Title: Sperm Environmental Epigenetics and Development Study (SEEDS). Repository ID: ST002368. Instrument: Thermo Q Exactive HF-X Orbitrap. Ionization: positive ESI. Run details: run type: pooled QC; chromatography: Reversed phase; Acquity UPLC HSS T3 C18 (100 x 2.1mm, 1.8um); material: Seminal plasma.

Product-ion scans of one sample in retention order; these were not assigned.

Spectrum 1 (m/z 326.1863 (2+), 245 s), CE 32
mz[70.0651]=100
mz[80.8135]=17
mz[84.0441]=24
mz[84.0807]=33
mz[86.0963]=28
mz[98.9835]=22
mz[110.0718]=88
mz[129.1020]=21
mz[156.0793]=16
mz[187.1066]=26
mz[205.0977]=57
mz[222.1241]=37
mz[302.8223]=18
mz[326.1891]=70
mz[440.9237]=19

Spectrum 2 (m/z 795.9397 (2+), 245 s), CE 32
mz[110.0714]=18
mz[129.1024]=8
mz[156.0769]=15
mz[158.0925]=1
mz[186.0879]=1
mz[201.1234]=8
mz[221.1027]=1
mz[229.1183]=4
mz[249.0965]=3
mz[266.1711]=3
mz[267.1078]=4
mz[343.1605]=6
mz[414.1982]=5
mz[499.2685]=2
mz[532.8006]=1
mz[664.3480]=2
mz[718.4088]=3
mz[718.8948]=2
mz[727.4135]=2
mz[738.4356]=1
mz[786.9379]=3
mz[787.4275]=4
mz[787.9105]=1
mz[792.4369]=2
mz[795.9340]=100
mz[799.4479]=2
mz[927.5321]=2
mz[1064.5930]=2

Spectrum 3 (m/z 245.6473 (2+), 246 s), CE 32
mz[56.0499]=23
mz[74.0602]=66
mz[84.0445]=43
mz[84.0809]=33
mz[86.0965]=25
mz[104.1067]=10
mz[113.0349]=25
mz[129.1023]=100
mz[129.1223]=8
mz[147.1131]=8
mz[164.9000]=10
mz[183.9123]=52
mz[185.9278]=7
mz[199.9430]=10
mz[201.9234]=12
mz[203.9378]=9
mz[213.9202]=7
mz[213.9606]=15
mz[216.0619]=7
mz[217.9545]=20
mz[227.9402]=7
mz[228.1263]=6
mz[231.9716]=13
mz[240.1337]=49
mz[258.1463]=9
mz[260.1969]=14
mz[371.2300]=17
mz[389.2377]=16

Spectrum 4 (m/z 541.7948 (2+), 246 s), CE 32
mz[81.3690]=11
mz[84.0447]=38
mz[84.0810]=31
mz[86.0964]=33
mz[105.0663]=29
mz[110.0715]=100
mz[126.0552]=40
mz[129.1023]=70
mz[138.0550]=24
mz[144.0656]=13
mz[156.0786]=17
mz[186.0777]=14
mz[201.1241]=20
mz[204.0897]=18
mz[216.0966]=36
mz[364.6810]=14
mz[474.2676]=14
mz[703.3348]=25
mz[710.8821]=34
mz[711.3943]=22

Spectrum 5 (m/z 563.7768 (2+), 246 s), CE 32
mz[84.0444]=23
mz[84.0808]=19
mz[86.0965]=24
mz[110.0716]=100
mz[121.0283]=32
mz[126.0551]=58
mz[129.1022]=29
mz[138.0546]=48
mz[144.0657]=42
mz[156.0771]=44
mz[167.0328]=22
mz[186.0758]=43
mz[197.0441]=21
mz[201.1234]=70
mz[202.1270]=15
mz[204.0869]=32
mz[274.0924]=43
mz[275.0956]=14
mz[530.9651]=14
mz[531.2980]=26
mz[531.6265]=25
mz[599.3246]=33
mz[599.6599]=19
mz[682.3810]=13
mz[682.8906]=12
mz[796.4459]=42
mz[796.9411]=71
mz[797.4310]=24

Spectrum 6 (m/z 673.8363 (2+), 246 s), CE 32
mz[101.0710]=4
mz[129.1023]=9
mz[181.0604]=2
mz[199.0706]=2
mz[216.0973]=2
mz[226.0800]=9
mz[240.1340]=3
mz[245.1247]=2
mz[283.1052]=5
mz[301.1151]=5
mz[336.1687]=4
mz[337.1521]=6
mz[354.1742]=3
mz[355.1639]=4
mz[372.1917]=2
mz[390.2092]=2
mz[465.2421]=2
mz[477.2425]=5
mz[552.2912]=2
mz[576.3121]=9
mz[609.3173]=2
mz[664.8320]=19
mz[665.3271]=12
mz[673.8375]=100
mz[691.3380]=8
mz[819.4324]=7
mz[930.4732]=2
mz[947.4920]=7

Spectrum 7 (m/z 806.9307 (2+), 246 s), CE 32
mz[129.1021]=3
mz[156.0770]=13
mz[201.1237]=9
mz[229.1169]=3
mz[249.0976]=2
mz[267.1095]=2
mz[343.1610]=4
mz[414.1970]=3
mz[521.2609]=1
mz[665.3555]=2
mz[666.3741]=2
mz[684.3668]=2
mz[720.3785]=2
mz[729.4083]=3
mz[729.8872]=1
mz[738.4074]=5
mz[738.8937]=4
mz[749.4243]=3
mz[797.9095]=2
mz[798.4229]=4
mz[798.9200]=3
mz[806.9198]=100
mz[821.4388]=2
mz[949.5350]=3
mz[1086.5765]=3
mz[1087.5652]=1
mz[1329.7035]=2
mz[1429.7419]=1

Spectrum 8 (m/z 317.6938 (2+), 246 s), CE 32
mz[60.0809]=4
mz[84.0808]=35
mz[85.0286]=13
mz[97.0645]=4
mz[110.0714]=11
mz[115.0753]=14
mz[130.0867]=9
mz[156.0772]=10
mz[220.1376]=4
mz[241.1069]=17
mz[254.1708]=5
mz[255.1777]=11
mz[263.1767]=12
mz[263.6734]=5
mz[264.1825]=9
mz[272.1807]=11
mz[272.6832]=4
mz[277.1734]=8
mz[286.1783]=36
mz[286.6788]=11
mz[294.6905]=4
mz[295.1857]=11
mz[295.6898]=4
mz[308.6897]=9
mz[317.6943]=100
mz[332.2225]=7
mz[350.2337]=11
mz[479.3130]=8

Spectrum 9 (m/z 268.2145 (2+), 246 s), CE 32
mz[58.0655]=28
mz[69.0697]=3
mz[72.0806]=4
mz[84.0809]=27
mz[98.0963]=6
mz[112.1122]=35
mz[138.6253]=5
mz[148.1116]=3
mz[157.1183]=4
mz[164.1251]=5
mz[173.1306]=4
mz[205.1225]=7
mz[213.1623]=17
mz[213.6643]=5
mz[222.1660]=10
mz[241.6936]=3
mz[250.6964]=29
mz[251.1973]=7
mz[259.2110]=9
mz[259.7015]=100
mz[260.2036]=24
mz[268.2148]=98
mz[317.2117]=5
mz[389.2802]=7
mz[390.2694]=5
mz[407.2898]=26
mz[408.2936]=6
mz[478.3621]=8

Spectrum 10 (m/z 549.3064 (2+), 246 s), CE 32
mz[82.0530]=2
mz[84.0810]=18
mz[86.0967]=6
mz[110.0714]=19
mz[112.0870]=4
mz[129.1023]=35
mz[141.1030]=3
mz[156.0768]=12
mz[197.1031]=3
mz[201.1240]=10
mz[203.1029]=10
mz[214.1261]=2
mz[216.1366]=3
mz[222.1264]=4
mz[240.1348]=4
mz[429.7439]=3
mz[434.2628]=3
mz[528.5960]=3
mz[529.3067]=5
mz[534.2596]=9
mz[534.5911]=6
mz[534.9286]=3
mz[540.2977]=3
mz[542.9296]=5
mz[543.2628]=5
mz[543.5947]=3
mz[549.3066]=100
mz[858.4832]=3

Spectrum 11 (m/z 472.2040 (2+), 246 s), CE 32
mz[70.0652]=22
mz[72.0811]=12
mz[84.0446]=13
mz[84.0807]=62
mz[86.0968]=27
mz[88.0400]=11
mz[110.0715]=100
mz[129.1022]=94
mz[156.0775]=13
mz[175.1198]=16
mz[187.1441]=15
mz[198.1255]=8
mz[201.1242]=22
mz[205.0986]=13
mz[222.1227]=12
mz[231.0964]=10
mz[235.0841]=8
mz[344.1961]=10
mz[357.6708]=29
mz[358.1742]=9
mz[420.1693]=10
mz[454.2774]=57
mz[462.2441]=14
mz[463.7010]=15
mz[464.1839]=9
mz[577.2640]=13
mz[578.2837]=10
mz[696.7864]=12

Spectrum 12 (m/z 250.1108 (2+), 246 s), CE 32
mz[69.0701]=33
mz[70.0287]=15
mz[86.0965]=94
mz[88.0394]=100
mz[98.0241]=15
mz[110.0713]=93
mz[132.1029]=12
mz[143.0460]=11
mz[188.0939]=13
mz[188.5877]=10
mz[197.0978]=21
mz[200.5852]=11
mz[220.0996]=18
mz[235.0834]=14
mz[236.0670]=13
mz[253.0935]=50
mz[262.0961]=14
mz[269.1610]=19
mz[287.0782]=16
mz[290.0911]=11
mz[308.0988]=42
mz[315.0736]=14
mz[332.1005]=27
mz[333.0831]=22
mz[349.1534]=15
mz[366.1808]=10
mz[384.1917]=16
mz[422.1660]=24

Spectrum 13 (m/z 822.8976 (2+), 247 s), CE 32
mz[129.1026]=17
mz[138.0538]=6
mz[156.0772]=12
mz[201.1213]=7
mz[414.1972]=7
mz[456.0934]=7
mz[603.5919]=6
mz[718.2531]=14
mz[778.3895]=8
mz[792.3818]=14
mz[800.3721]=11
mz[800.8934]=35
mz[801.3837]=18
mz[805.3707]=9
mz[813.8796]=19
mz[814.3788]=15
mz[822.9006]=100

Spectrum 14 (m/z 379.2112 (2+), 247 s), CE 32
mz[63.8128]=10
mz[70.0655]=23
mz[78.4432]=9
mz[84.0450]=24
mz[84.0810]=70
mz[86.0966]=25
mz[110.0715]=100
mz[111.0755]=10
mz[129.1025]=89
mz[156.0769]=44
mz[211.0164]=12
mz[281.1541]=10
mz[359.1843]=19
mz[363.1829]=36
mz[368.2156]=13
mz[369.1833]=51
mz[369.5244]=20
mz[372.2064]=18
mz[373.5175]=13
mz[374.9647]=13

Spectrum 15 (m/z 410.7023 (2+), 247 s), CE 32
mz[84.0442]=15
mz[84.0806]=100
mz[86.0965]=41
mz[88.0389]=19
mz[110.0714]=88
mz[129.1025]=59
mz[153.8547]=12
mz[155.7186]=15
mz[156.0758]=26
mz[201.1239]=58
mz[267.1048]=14
mz[691.3588]=16

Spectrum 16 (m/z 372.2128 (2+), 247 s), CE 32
mz[60.0449]=13
mz[84.0444]=32
mz[84.0810]=58
mz[86.0964]=46
mz[87.0550]=7
mz[101.0711]=10
mz[102.0551]=13
mz[110.0713]=35
mz[129.0820]=11
mz[129.1022]=100
mz[130.0501]=8
mz[140.0713]=9
mz[147.0780]=9
mz[147.1128]=12
mz[156.0768]=7
mz[173.1283]=49
mz[186.1248]=11
mz[204.1342]=18
mz[222.1236]=7
mz[240.1350]=16
mz[275.1707]=20
mz[363.7307]=52
mz[374.2426]=8
mz[422.8867]=10
mz[423.2124]=25
mz[423.5455]=9
mz[423.8824]=9
mz[487.3260]=9

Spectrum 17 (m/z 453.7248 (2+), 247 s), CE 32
mz[70.0652]=14
mz[72.0809]=85
mz[84.0446]=39
mz[84.0807]=31
mz[86.0965]=26
mz[110.0712]=100
mz[129.1031]=31
mz[136.0764]=24
mz[159.0761]=28
mz[302.7909]=16
mz[689.1094]=18
mz[820.1112]=16
mz[843.4319]=18

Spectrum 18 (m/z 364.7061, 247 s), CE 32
mz[70.0654]=47
mz[84.0448]=90
mz[84.0808]=100
mz[110.0719]=75
mz[129.1018]=97

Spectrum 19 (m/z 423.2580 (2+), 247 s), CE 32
mz[70.0653]=49
mz[74.0598]=10
mz[84.0447]=10
mz[84.0808]=48
mz[86.0963]=6
mz[101.0707]=6
mz[102.0548]=8
mz[105.0655]=8
mz[110.0714]=16
mz[129.1024]=71
mz[130.0861]=11
mz[140.0700]=10
mz[147.1128]=12
mz[168.0663]=5
mz[185.0915]=7
mz[186.1243]=5
mz[203.1025]=22
mz[204.1356]=16
mz[216.0964]=6
mz[231.0990]=11
mz[240.1340]=9
mz[275.1713]=16
mz[308.2112]=4
mz[374.2403]=8
mz[423.2581]=100
mz[487.3240]=10
mz[586.2671]=8
mz[615.4090]=11

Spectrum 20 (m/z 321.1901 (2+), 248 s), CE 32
mz[70.0646]=5
mz[81.0700]=12
mz[82.0731]=10
mz[84.0439]=18
mz[84.0811]=44
mz[85.0287]=52
mz[86.0320]=24
mz[86.0966]=15
mz[99.0798]=26
mz[100.0837]=13
mz[102.0550]=10
mz[115.0495]=8
mz[129.1024]=100
mz[130.1063]=6
mz[145.0502]=16
mz[146.0532]=11
mz[195.1135]=8
mz[222.1246]=8
mz[223.1074]=7
mz[240.1340]=10
mz[244.1238]=6
mz[254.1209]=6
mz[264.6474]=26
mz[265.1510]=9
mz[289.1599]=38
mz[402.2458]=65
mz[403.2486]=10
mz[619.2043]=5

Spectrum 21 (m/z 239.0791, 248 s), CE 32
mz[73.0467]=7
mz[84.9596]=4
mz[86.0969]=4
mz[131.1189]=6
mz[144.9971]=4
mz[162.8977]=4
mz[176.9521]=5
mz[194.9650]=4
mz[195.0896]=100
mz[206.9574]=4
mz[207.0346]=5
mz[208.9710]=4
mz[209.0184]=4
mz[209.0681]=8
mz[211.0267]=5
mz[216.8066]=4
mz[221.0937]=4
mz[224.9274]=5
mz[224.9676]=10
mz[225.0495]=73
mz[227.0243]=15
mz[227.0704]=3

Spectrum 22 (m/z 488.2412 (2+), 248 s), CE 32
mz[72.0809]=100
mz[84.0446]=47
mz[84.0806]=35
mz[87.0552]=15
mz[88.0394]=22
mz[101.0713]=35
mz[102.0553]=11
mz[110.0715]=15
mz[129.1025]=61
mz[130.0480]=47
mz[130.0666]=16
mz[132.0776]=15
mz[147.0764]=60
mz[159.0917]=16
mz[173.0560]=10
mz[204.1347]=13
mz[226.1195]=11
mz[234.1074]=32
mz[239.1505]=10
mz[240.1349]=11
mz[243.1102]=8
mz[244.1295]=13
mz[272.1247]=21
mz[355.1628]=11
mz[576.3024]=13
mz[643.2966]=9
mz[704.3527]=20
mz[742.3685]=11

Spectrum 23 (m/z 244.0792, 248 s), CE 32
mz[51.9221]=2
mz[70.0646]=3
mz[122.1111]=2
mz[182.9135]=3
mz[185.9107]=6
mz[218.8709]=3
mz[226.0674]=9
mz[229.9297]=7
mz[229.9994]=4
mz[244.0776]=100

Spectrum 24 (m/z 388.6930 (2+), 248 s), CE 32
mz[70.0659]=7
mz[84.0446]=26
mz[84.0810]=24
mz[86.0965]=100
mz[87.0554]=14
mz[87.0995]=14
mz[88.0393]=16
mz[110.0716]=8
mz[128.1069]=9
mz[129.0692]=8
mz[129.1025]=39
mz[132.1017]=51
mz[133.1050]=11
mz[181.5930]=6
mz[183.1135]=6
mz[212.0981]=6
mz[240.1364]=8
mz[247.1276]=9
mz[254.1247]=16
mz[255.1284]=7
mz[271.1499]=14
mz[323.1430]=7
mz[400.1925]=8
mz[402.2023]=7
mz[528.2449]=7
mz[529.2559]=13
mz[644.2789]=19
mz[645.2803]=8

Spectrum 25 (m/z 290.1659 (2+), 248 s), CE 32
mz[59.4608]=3
mz[68.4491]=4
mz[70.0653]=100
mz[84.0808]=7
mz[86.0968]=18
mz[110.0715]=69
mz[116.0706]=36
mz[122.0729]=4
mz[130.0655]=5
mz[132.5457]=4
mz[136.0864]=8
mz[150.0672]=6
mz[156.0775]=12
mz[156.1038]=4
mz[164.0831]=4
mz[202.1079]=14
mz[218.6379]=6
mz[218.8674]=8
mz[219.0998]=6
mz[233.1066]=5
mz[244.1208]=16
mz[251.1541]=5
mz[367.2061]=8
mz[395.2032]=5

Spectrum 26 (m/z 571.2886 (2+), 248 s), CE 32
mz[83.0606]=10
mz[84.0448]=36
mz[84.0812]=26
mz[86.0967]=10
mz[97.3026]=7
mz[101.0712]=10
mz[110.0713]=100
mz[124.4402]=8
mz[129.1030]=23
mz[130.0500]=16
mz[136.0767]=29
mz[147.0772]=20
mz[158.2052]=9
mz[187.1451]=26
mz[195.0914]=10
mz[234.1092]=11
mz[286.3888]=9
mz[288.8299]=8
mz[394.1487]=9
mz[498.2040]=11
mz[555.9285]=11
mz[556.2770]=10
mz[562.2454]=23
mz[562.7520]=20
mz[640.6428]=10
mz[661.1191]=9
mz[877.7493]=9

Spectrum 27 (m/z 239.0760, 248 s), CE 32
mz[60.0451]=4
mz[70.0656]=4
mz[73.0473]=6
mz[84.9595]=6
mz[107.0517]=5
mz[131.1181]=17
mz[194.9656]=5
mz[195.0896]=42
mz[206.9582]=9
mz[207.0327]=8
mz[208.9760]=6
mz[209.0163]=5
mz[209.0656]=5
mz[211.0289]=11
mz[221.0860]=7
mz[224.9266]=11
mz[224.9671]=13
mz[224.9863]=7
mz[225.0438]=100
mz[227.0229]=32

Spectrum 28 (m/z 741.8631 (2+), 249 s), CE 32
mz[110.0714]=10
mz[129.1024]=22
mz[157.0973]=11
mz[185.0926]=9
mz[186.1233]=7
mz[187.1442]=43
mz[215.1389]=8
mz[216.0976]=6
mz[218.1495]=7
mz[261.1568]=6
mz[295.1432]=8
mz[313.1522]=6
mz[445.2424]=17
mz[532.2766]=7
mz[570.2963]=5
mz[590.2736]=7
mz[621.2724]=6
mz[625.7922]=6
mz[626.2817]=5
mz[629.7855]=25
mz[634.7975]=100
mz[635.2979]=39
mz[703.3336]=8
mz[733.3340]=5
mz[741.8651]=66
mz[946.4211]=10
mz[1268.5833]=12
mz[1269.5969]=5

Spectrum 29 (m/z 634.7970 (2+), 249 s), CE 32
mz[101.0711]=7
mz[105.0660]=3
mz[110.0716]=12
mz[129.1022]=12
mz[157.0974]=7
mz[185.0924]=4
mz[216.0977]=5
mz[218.1498]=7
mz[221.1035]=2
mz[225.0988]=2
mz[240.0970]=2
mz[258.1085]=2
mz[295.1422]=3
mz[313.1508]=2
mz[433.2390]=4
mz[442.1944]=2
mz[534.2483]=2
mz[570.2959]=4
mz[586.2667]=4
mz[590.2717]=8
mz[590.7757]=5
mz[625.7910]=7
mz[626.2904]=6
mz[626.7878]=2
mz[634.7972]=100
mz[827.4020]=2
mz[836.3435]=2
mz[956.4428]=2

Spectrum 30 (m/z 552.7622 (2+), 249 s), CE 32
mz[84.0444]=56
mz[84.0808]=23
mz[101.0710]=30
mz[102.0550]=22
mz[129.1023]=60
mz[130.0500]=64
mz[147.0765]=100
mz[181.0608]=13
mz[199.0714]=21
mz[216.0981]=14
mz[217.0815]=23
mz[226.0822]=32
mz[234.1084]=73
mz[239.1503]=15
mz[240.1341]=18
mz[283.1038]=15
mz[301.1142]=11
mz[336.1669]=24
mz[337.1512]=40
mz[354.1775]=19
mz[355.1641]=20
mz[372.1893]=11
mz[382.1715]=15
mz[576.3022]=19
mz[704.3579]=21
mz[753.3539]=11
mz[852.4214]=11
mz[870.4369]=11

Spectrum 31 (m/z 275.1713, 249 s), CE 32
mz[55.0389]=22
mz[84.0817]=29
mz[85.0290]=41
mz[196.7710]=25
mz[215.0895]=100
mz[242.9351]=33
mz[260.8979]=32

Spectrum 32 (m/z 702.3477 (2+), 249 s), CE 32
mz[101.0714]=2
mz[129.1026]=5
mz[141.0664]=2
mz[159.0769]=3
mz[172.0714]=4
mz[187.0720]=4
mz[213.1243]=2
mz[216.0990]=2
mz[226.1245]=2
mz[239.1507]=2
mz[240.1340]=2
mz[262.1530]=2
mz[337.1552]=2
mz[355.1647]=3
mz[358.1350]=3
mz[412.1857]=3
mz[429.2105]=2
mz[477.2429]=3
mz[552.2978]=2
mz[576.3109]=6
mz[609.3195]=4
mz[609.8084]=2
mz[691.3411]=5
mz[693.8344]=4
mz[702.3494]=100
mz[819.4329]=4
mz[947.4946]=6
mz[948.5015]=2

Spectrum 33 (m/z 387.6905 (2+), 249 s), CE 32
mz[84.0446]=25
mz[86.0965]=100
mz[87.0556]=13
mz[88.0394]=18
mz[101.0706]=4
mz[102.0550]=4
mz[132.1021]=46
mz[195.0807]=6
mz[201.1238]=9
mz[212.1028]=6
mz[229.1196]=4
mz[237.0980]=5
mz[247.1287]=14
mz[250.6315]=4
mz[254.1249]=23
mz[271.1502]=15
mz[313.6309]=8
mz[322.1449]=11
mz[372.1993]=7
mz[383.1688]=4
mz[400.1931]=15
mz[417.2217]=6
mz[500.2523]=6
mz[528.2545]=15
mz[571.2910]=4
mz[626.2526]=10
mz[643.2765]=29
mz[644.2686]=7

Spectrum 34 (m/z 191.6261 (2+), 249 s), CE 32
mz[67.9353]=2
mz[72.9372]=3
mz[83.9299]=6
mz[86.0965]=66
mz[90.9483]=3
mz[100.9686]=2
mz[102.9484]=3
mz[105.9355]=5
mz[110.0713]=27
mz[118.9430]=3
mz[127.9561]=19
mz[141.9366]=6
mz[144.9585]=12
mz[145.9668]=34
mz[146.0979]=3
mz[149.9628]=4
mz[156.0469]=3
mz[156.0770]=100
mz[157.0808]=5
mz[159.9455]=14
mz[162.9698]=4
mz[163.9765]=11
mz[166.0615]=5
mz[177.9561]=26
mz[223.1565]=3
mz[234.1248]=4
mz[251.1501]=12
mz[269.1615]=15

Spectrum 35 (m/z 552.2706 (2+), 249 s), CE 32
mz[84.0444]=50
mz[84.0808]=20
mz[101.0710]=26
mz[102.0550]=20
mz[129.1023]=47
mz[130.0500]=60
mz[147.0765]=100
mz[181.0608]=14
mz[199.0713]=21
mz[216.0978]=13
mz[217.0816]=22
mz[226.0819]=32
mz[226.1216]=11
mz[234.1085]=68
mz[239.1503]=14
mz[240.1340]=17
mz[244.0885]=10
mz[283.1028]=16
mz[301.1141]=12
mz[336.1664]=23
mz[337.1510]=38
mz[354.1768]=16
mz[355.1630]=16
mz[372.1895]=11
mz[382.1716]=14
mz[576.3012]=17
mz[704.3596]=18
mz[852.4207]=10

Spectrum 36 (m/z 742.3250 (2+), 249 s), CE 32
mz[110.0714]=13
mz[129.1024]=43
mz[157.0969]=21
mz[167.0809]=9
mz[185.0923]=15
mz[186.1242]=14
mz[187.1440]=51
mz[215.1394]=10
mz[216.0972]=8
mz[261.1561]=14
mz[295.1427]=16
mz[313.1528]=11
mz[370.2149]=10
mz[410.1662]=9
mz[428.1736]=9
mz[445.2408]=34
mz[532.2700]=15
mz[621.2737]=11
mz[629.7870]=41
mz[630.2846]=18
mz[634.7974]=100
mz[635.2980]=56
mz[635.8025]=11
mz[703.3382]=15
mz[733.8201]=8
mz[946.4307]=16
mz[1039.4087]=9
mz[1268.5922]=15

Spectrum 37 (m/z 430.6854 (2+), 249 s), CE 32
mz[70.0653]=12
mz[72.0810]=22
mz[84.0441]=23
mz[84.0811]=53
mz[86.0965]=25
mz[88.0396]=36
mz[101.0715]=15
mz[102.0553]=22
mz[110.0715]=54
mz[129.1024]=100
mz[134.0451]=16
mz[152.0568]=21
mz[154.0499]=44
mz[156.0768]=18
mz[201.1235]=51
mz[239.1510]=20
mz[240.1338]=26
mz[243.0981]=10
mz[251.0633]=11
mz[262.1410]=28
mz[271.0941]=13
mz[315.0789]=9
mz[328.1151]=17
mz[372.1910]=9
mz[373.1738]=21
mz[442.9131]=10
mz[480.9286]=16
mz[546.2918]=16

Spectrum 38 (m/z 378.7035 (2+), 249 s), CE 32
mz[70.0651]=15
mz[72.0806]=12
mz[84.0448]=33
mz[84.0807]=10
mz[86.0966]=79
mz[87.0550]=7
mz[88.0396]=10
mz[101.0712]=7
mz[102.0546]=18
mz[103.0556]=6
mz[110.0729]=8
mz[112.0867]=8
mz[114.0663]=23
mz[129.1026]=8
mz[132.1017]=18
mz[166.0978]=12
mz[195.0748]=8
mz[254.1258]=8
mz[271.1525]=8
mz[313.1560]=47
mz[313.6513]=16
mz[314.1824]=13
mz[322.1603]=36
mz[351.0625]=26
mz[369.6977]=72
mz[370.2006]=21
mz[378.7039]=100
mz[626.2620]=8

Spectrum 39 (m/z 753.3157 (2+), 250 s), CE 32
mz[129.1025]=9
mz[157.0974]=3
mz[185.0930]=2
mz[186.1250]=3
mz[187.1446]=6
mz[204.1353]=2
mz[261.1563]=2
mz[295.1412]=2
mz[381.1512]=2
mz[392.1852]=1
mz[445.2444]=2
mz[467.2252]=1
mz[532.2232]=1
mz[592.2603]=2
mz[603.2540]=3
mz[640.7759]=3
mz[645.7873]=6
mz[646.2784]=3
mz[675.2295]=4
mz[725.3221]=1
mz[744.3144]=2
mz[744.8119]=2
mz[753.3217]=100
mz[778.3445]=2
mz[853.3835]=2
mz[968.4100]=3
mz[1033.3757]=2
mz[1290.5671]=2

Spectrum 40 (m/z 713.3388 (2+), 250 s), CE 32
mz[110.0721]=2
mz[112.0878]=2
mz[129.1024]=2
mz[137.6597]=1
mz[141.0671]=2
mz[175.1205]=2
mz[438.2087]=1
mz[567.2883]=2
mz[576.3133]=3
mz[579.2581]=2
mz[620.3083]=2
mz[620.8071]=2
mz[669.8242]=8
mz[670.3223]=4
mz[696.3045]=2
mz[704.3278]=3
mz[704.8345]=4
mz[713.3419]=100
mz[850.3691]=3

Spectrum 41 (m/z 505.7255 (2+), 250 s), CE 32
mz[70.0286]=9
mz[70.0656]=14
mz[72.0811]=11
mz[84.0449]=20
mz[84.0809]=42
mz[86.0964]=24
mz[91.3041]=11
mz[92.6931]=9
mz[101.0717]=10
mz[102.0560]=14
mz[110.0714]=75
mz[129.1023]=53
mz[136.0757]=100
mz[204.1770]=9
mz[221.0964]=12
mz[264.0853]=28
mz[312.0706]=10

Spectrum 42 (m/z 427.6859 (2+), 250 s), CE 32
mz[70.0654]=10
mz[72.0812]=13
mz[84.0444]=21
mz[84.0808]=18
mz[86.0966]=27
mz[87.0556]=7
mz[88.0396]=11
mz[101.0710]=6
mz[110.0715]=100
mz[129.1027]=22
mz[136.0883]=17
mz[156.0769]=42
mz[164.0827]=11
mz[201.1252]=15
mz[213.1245]=14
mz[221.1056]=10
mz[222.1072]=7
mz[249.1001]=15
mz[250.1035]=8
mz[335.1700]=21
mz[361.6783]=7
mz[382.6864]=6
mz[405.6913]=76
mz[406.1922]=25
mz[416.4463]=15
mz[416.6947]=12
mz[416.9498]=7
mz[418.7078]=7

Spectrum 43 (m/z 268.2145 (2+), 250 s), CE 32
mz[58.0654]=25
mz[70.0648]=5
mz[84.0807]=29
mz[86.0965]=5
mz[98.0975]=4
mz[110.0709]=4
mz[112.1120]=36
mz[138.6254]=6
mz[141.1038]=3
mz[156.0774]=7
mz[157.1175]=4
mz[164.1249]=4
mz[194.6512]=7
mz[205.1212]=6
mz[213.1604]=15
mz[222.1674]=9
mz[241.6927]=4
mz[250.6963]=26
mz[251.2008]=7
mz[253.8797]=6
mz[259.2100]=9
mz[259.7013]=96
mz[260.2017]=30
mz[268.2151]=100
mz[317.2109]=6
mz[389.2803]=5
mz[407.2906]=24
mz[478.3628]=8

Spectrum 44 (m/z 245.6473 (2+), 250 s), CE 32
mz[56.0491]=15
mz[70.0648]=10
mz[74.0601]=37
mz[84.0434]=30
mz[84.0798]=23
mz[85.0277]=27
mz[86.0317]=12
mz[86.0956]=13
mz[100.1111]=14
mz[104.1063]=15
mz[113.0352]=33
mz[129.1024]=65
mz[164.8980]=14
mz[165.0541]=12
mz[183.9121]=100
mz[185.9262]=14
mz[186.0809]=9
mz[187.0952]=26
mz[199.9408]=28
mz[201.9214]=25
mz[203.9375]=11
mz[213.9581]=25
mz[217.9566]=38
mz[218.8670]=13
mz[227.9394]=12
mz[231.9674]=19
mz[240.1312]=30
mz[371.2270]=9

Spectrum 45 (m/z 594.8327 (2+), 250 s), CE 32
mz[84.0444]=11
mz[84.0808]=27
mz[101.0710]=5
mz[102.0553]=5
mz[129.1023]=85
mz[130.0500]=12
mz[140.0708]=9
mz[147.0764]=14
mz[184.1078]=8
mz[185.0911]=6
mz[186.1235]=17
mz[212.1035]=8
mz[217.0810]=6
mz[230.1142]=5
mz[234.1087]=19
mz[240.1335]=11
mz[257.1614]=6
mz[419.2242]=8
mz[469.2587]=6
mz[490.2635]=11
mz[577.3130]=6
mz[583.3112]=6
mz[585.8293]=41
mz[586.3229]=61
mz[586.8161]=20
mz[589.3354]=8
mz[594.8337]=100
mz[702.4202]=5

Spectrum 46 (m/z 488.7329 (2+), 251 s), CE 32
mz[72.0808]=100
mz[84.0444]=28
mz[84.0808]=14
mz[88.0395]=6
mz[101.0709]=11
mz[102.0550]=14
mz[106.0499]=64
mz[129.1022]=40
mz[181.0608]=8
mz[187.1083]=8
mz[226.1185]=10
mz[227.0654]=9
mz[239.1504]=10
mz[240.1337]=15
mz[244.1280]=8
mz[284.0858]=8
mz[337.1516]=16
mz[355.1609]=52
mz[372.1870]=9
mz[377.6690]=12
mz[383.1547]=11
mz[422.2133]=10
mz[448.2385]=10
mz[488.7322]=6
mz[576.2939]=9
mz[754.3345]=26
mz[755.3388]=8
mz[853.4008]=7

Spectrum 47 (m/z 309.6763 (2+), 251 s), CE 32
mz[74.0601]=9
mz[83.0605]=6
mz[84.0445]=42
mz[84.0809]=37
mz[86.0965]=74
mz[101.0710]=10
mz[102.0551]=20
mz[129.1024]=100
mz[132.1021]=24
mz[139.0869]=5
mz[140.0707]=27
mz[167.0815]=7
mz[184.1082]=13
mz[185.0914]=13
mz[194.0929]=7
mz[195.0764]=5
mz[212.1025]=11
mz[213.0853]=6
mz[240.1342]=28
mz[258.1459]=6
mz[260.1968]=19
mz[283.1546]=6
mz[291.6666]=6
mz[292.1595]=10
mz[300.6711]=56
mz[301.1714]=19
mz[371.2288]=9
mz[487.2526]=7

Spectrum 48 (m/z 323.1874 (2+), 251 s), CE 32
mz[70.0653]=9
mz[84.0444]=8
mz[86.0964]=12
mz[90.0550]=11
mz[102.0548]=5
mz[112.0872]=5
mz[115.0866]=7
mz[175.1190]=6
mz[202.1247]=3
mz[209.0932]=3
mz[216.0502]=4
mz[248.6413]=5
mz[257.1617]=3
mz[257.6399]=11
mz[258.1375]=4
mz[258.6724]=3
mz[261.6552]=2
mz[266.6453]=42
mz[267.1476]=10
mz[271.1798]=2
mz[284.6584]=2
mz[288.2034]=5
mz[305.1785]=4
mz[305.6743]=2
mz[314.1824]=20
mz[314.6797]=8
mz[323.1864]=100
mz[557.3098]=2

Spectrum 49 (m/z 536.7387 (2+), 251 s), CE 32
mz[84.0444]=26
mz[84.0808]=11
mz[101.0709]=28
mz[102.0548]=6
mz[110.0715]=44
mz[129.0671]=5
mz[129.1021]=14
mz[136.0757]=15
mz[155.0813]=24
mz[167.0927]=11
mz[183.0764]=18
mz[195.0871]=16
mz[200.1029]=9
mz[241.0811]=11
mz[258.1066]=6
mz[266.1616]=6
mz[276.1552]=15
mz[311.1344]=27
mz[323.1826]=5
mz[358.1481]=7
mz[413.2144]=5
mz[437.1923]=5
mz[440.1758]=8
mz[470.2357]=12
mz[527.7338]=7
mz[528.2294]=9
mz[536.7382]=100
mz[633.2988]=10

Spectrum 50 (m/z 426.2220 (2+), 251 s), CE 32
mz[84.0446]=13
mz[84.0812]=41
mz[86.0964]=71
mz[87.0560]=22
mz[88.0393]=10
mz[101.0708]=13
mz[110.0714]=83
mz[129.1021]=56
mz[132.1017]=13
mz[156.0772]=14
mz[166.0607]=8
mz[176.0827]=30
mz[201.1233]=26
mz[212.0940]=11
mz[221.1032]=77
mz[246.1439]=9
mz[249.0980]=85
mz[352.1631]=9
mz[360.6784]=13
mz[361.1702]=20
mz[369.6814]=16
mz[377.1547]=29
mz[403.7112]=13
mz[417.7093]=29
mz[426.2229]=100
mz[475.2985]=10
mz[478.2076]=13
mz[492.2620]=9

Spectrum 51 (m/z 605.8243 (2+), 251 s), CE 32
mz[84.0445]=8
mz[84.0808]=8
mz[101.0712]=4
mz[102.0548]=3
mz[129.1023]=17
mz[130.0493]=5
mz[140.0705]=8
mz[147.0769]=6
mz[184.1080]=6
mz[185.0920]=3
mz[212.1032]=4
mz[240.1343]=3
mz[256.0905]=3
mz[491.2967]=3
mz[508.3284]=3
mz[512.2458]=4
mz[587.8123]=4
mz[588.3047]=6
mz[588.8079]=3
mz[596.8195]=39
mz[597.3131]=53
mz[597.8080]=18
mz[605.8246]=100
mz[611.3112]=7
mz[619.3851]=3
mz[724.3986]=8
mz[852.4894]=5
mz[981.5214]=5
